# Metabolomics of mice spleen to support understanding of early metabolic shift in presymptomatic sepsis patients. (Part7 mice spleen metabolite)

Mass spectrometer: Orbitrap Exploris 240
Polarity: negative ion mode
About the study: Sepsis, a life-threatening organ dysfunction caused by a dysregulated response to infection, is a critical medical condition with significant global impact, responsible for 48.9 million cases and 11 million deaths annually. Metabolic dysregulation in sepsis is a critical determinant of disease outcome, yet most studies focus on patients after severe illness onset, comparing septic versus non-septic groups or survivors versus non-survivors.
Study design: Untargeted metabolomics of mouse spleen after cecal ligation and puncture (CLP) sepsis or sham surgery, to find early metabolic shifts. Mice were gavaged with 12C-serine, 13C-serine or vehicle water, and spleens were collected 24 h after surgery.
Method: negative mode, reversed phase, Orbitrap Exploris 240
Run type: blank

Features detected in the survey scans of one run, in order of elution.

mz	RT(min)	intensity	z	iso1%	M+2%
236.920	9.58	3.0e4	-	-	-
661.384	9.59	8.4e4	-	-	-
666.060	9.59	5.8e4	-	-	-
204.974	9.59	3.0e4	-	-	-
466.796	9.59	2.9e4	-	-	-
261.889	9.59	2.8e4	-	-	-
102.933	9.60	7.5e4	-	-	-
582.881	9.60	4.1e4	-	-	-
458.862	9.60	4.0e4	-	-	-
147.935	9.60	3.4e4	-	-	-
594.838	9.60	2.6e4	-	-	-
187.098	9.60	2.6e4	-	-	-
241.914	9.61	8.6e4	-	-	-
171.947	9.61	5.5e4	-	-	-
266.896	9.61	4.2e4	-	-	-
289.895	9.61	4.0e4	-	-	-
624.707	9.61	3.7e4	-	-	-
218.952	9.61	3.4e4	-	-	-
422.230	9.61	2.9e4	-	-	-
136.906	9.61	2.8e4	-	-	-
177.952	9.61	2.8e4	-	-	-
228.897	9.61	2.6e4	-	-	-
231.939	9.61	2.6e4	-	-	-
511.828	9.62	6.1e4	-	-	-
705.411	9.62	5.8e4	-	-	-
357.922	9.62	4.6e4	-	-	-
186.934	9.62	4.0e4	-	-	-
414.851	9.62	3.6e4	-	-	-
472.073	9.62	3.5e4	-	-	-
324.908	9.62	3.4e4	-	-	-
89.941	9.62	3.3e4	-	-	-
320.834	9.62	3.0e4	-	-	-
355.849	9.62	2.8e4	-	-	-
102.957	9.62	2.8e4	-	-	-
602.765	9.62	2.8e4	-	-	-
177.962	9.62	2.5e4	-	-	-
607.090	9.62	2.5e4	-	-	-
251.915	9.62	2.4e4	-	-	-
176.949	9.63	4.4e4	-	-	-
159.887	9.63	3.4e4	-	-	-
451.808	9.63	3.1e4	-	-	-
152.978	9.63	3.0e4	-	-	-
526.810	9.63	3.0e4	-	-	-
137.896	9.63	2.6e4	-	-	-
162.934	9.64	3.7e4	-	-	-
488.808	9.64	3.3e4	-	-	-
146.884	9.64	3.2e4	-	-	-
538.826	9.64	3.1e4	-	-	-
256.921	9.64	2.8e4	-	-	-
535.807	9.64	2.7e4	-	-	-
257.906	9.64	2.4e4	-	-	-
102.934	9.65	7.3e4	-	-	-
541.824	9.65	3.6e4	-	-	-
180.919	9.65	2.8e4	-	-	-
191.937	9.65	2.3e4	-	-	-
538.801	9.66	3.7e4	-	-	-
119.033	9.66	3.4e4	-	-	-
130.984	9.66	3.2e4	-	-	-
221.842	9.66	3.1e4	-	-	-
214.926	9.66	2.9e4	-	-	-
324.846	9.66	2.7e4	-	-	-
619.767	9.67	5.5e4	-	-	-
522.776	9.67	3.3e4	-	-	-
276.896	9.67	3.3e4	-	-	-
525.771	9.67	2.4e4	-	-	-
517.779	9.69	4.0e4	-	-	-
305.870	9.69	3.5e4	-	-	-
309.174	9.69	3.3e4	-	-	-
348.839	9.69	2.9e4	-	-	-
654.720	9.69	2.7e4	-	-	-
159.008	9.70	4.0e4	-	-	-
258.890	9.70	3.1e4	-	-	-
330.886	9.70	2.4e4	-	-	-
544.818	9.71	4.4e4	-	-	-
582.881	9.71	4.2e4	-	-	-
204.974	9.71	3.4e4	-	-	-
173.876	9.71	3.1e4	-	-	-
372.901	9.71	2.6e4	-	-	-
816.709	9.71	2.6e4	-	-	-
227.901	9.72	3.7e4	-	-	-
355.849	9.72	3.6e4	-	-	-
468.816	9.72	3.3e4	-	-	-
325.907	9.72	3.3e4	-	-	-
417.849	9.72	3.2e4	-	-	-
75.009	9.72	2.7e4	-	-	-
285.853	9.73	3.3e4	-	-	-
147.942	9.73	3.1e4	-	-	-
306.908	9.73	3.0e4	-	-	-
365.884	9.73	2.8e4	-	-	-
464.880	9.73	2.6e4	-	-	-
463.891	9.74	3.8e4	-	-	-
84.991	9.74	2.7e4	-	-	-
102.934	9.75	7.5e4	-	-	-
608.736	9.75	3.2e4	-	-	-
532.789	9.75	2.7e4	-	-	-
333.865	9.75	2.7e4	-	-	-
123.911	9.75	2.5e4	-	-	-
464.163	9.75	2.5e4	-	-	-
478.777	9.76	5.2e4	-	-	-
669.749	9.76	3.5e4	-	-	-
